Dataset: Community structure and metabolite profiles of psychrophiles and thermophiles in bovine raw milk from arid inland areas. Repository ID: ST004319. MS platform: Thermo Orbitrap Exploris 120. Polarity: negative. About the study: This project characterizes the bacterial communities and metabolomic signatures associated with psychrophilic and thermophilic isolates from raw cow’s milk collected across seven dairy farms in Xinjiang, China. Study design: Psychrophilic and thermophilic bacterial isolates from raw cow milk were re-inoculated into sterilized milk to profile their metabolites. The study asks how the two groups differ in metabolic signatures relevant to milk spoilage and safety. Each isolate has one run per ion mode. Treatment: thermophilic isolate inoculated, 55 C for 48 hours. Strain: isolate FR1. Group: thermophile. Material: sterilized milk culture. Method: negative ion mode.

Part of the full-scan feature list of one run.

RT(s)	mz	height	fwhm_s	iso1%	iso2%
53	271.999	3.6e4	2	-	-
53	441.199	3.4e4	2	-	-
53	344.975	3.4e4	2	-	-
53	410.022	3.3e4	2	-	-
53	241.120	3.3e4	2	-	-
53	201.077	3.2e4	4	-	-
53	131.072	3.1e4	3	-	-
53	626.877	3.1e4	6	-	-
53	231.034	3.0e4	2	-	-
53	183.067	3.0e4	3	-	-
53	181.669	2.9e4	2	-	-
53	466.029	2.9e4	2	70	-
53	402.025	2.8e4	1	-	-
53	394.008	2.6e4	2	-	-
53	206.005	2.5e4	1	-	-
53	573.000	2.4e4	1	-	-
53	312.096	2.4e4	2	-	-
53	411.189	2.4e4	3	-	-
53	384.936	1.8e5	4	-	-
53	490.901	1.0e5	6	-	-
53	424.929	1.0e5	4	-	-
53	452.924	8.0e4	4	-	-
53	274.004	7.8e4	2	47	-
53	164.900	6.3e4	3	-	-
53	247.029	6.2e4	1	-	-
53	227.068	5.6e4	3	-	-
53	416.004	5.6e4	2	-	-
53	269.029	4.9e4	7	-	-
53	365.157	4.6e4	3	-	-
53	154.991	4.5e4	2	-	-
53	520.912	4.2e4	3	-	-
53	201.023	4.1e4	2	-	-
53	138.056	3.9e4	3	-	-
53	199.986	3.2e4	3	-	-
53	432.908	3.0e4	1	-	-
53	219.052	2.8e4	2	-	-
53	276.990	2.7e4	2	-	-
53	403.015	2.7e4	2	-	-
53	397.032	2.7e4	2	-	-
53	269.115	2.6e4	3	-	-
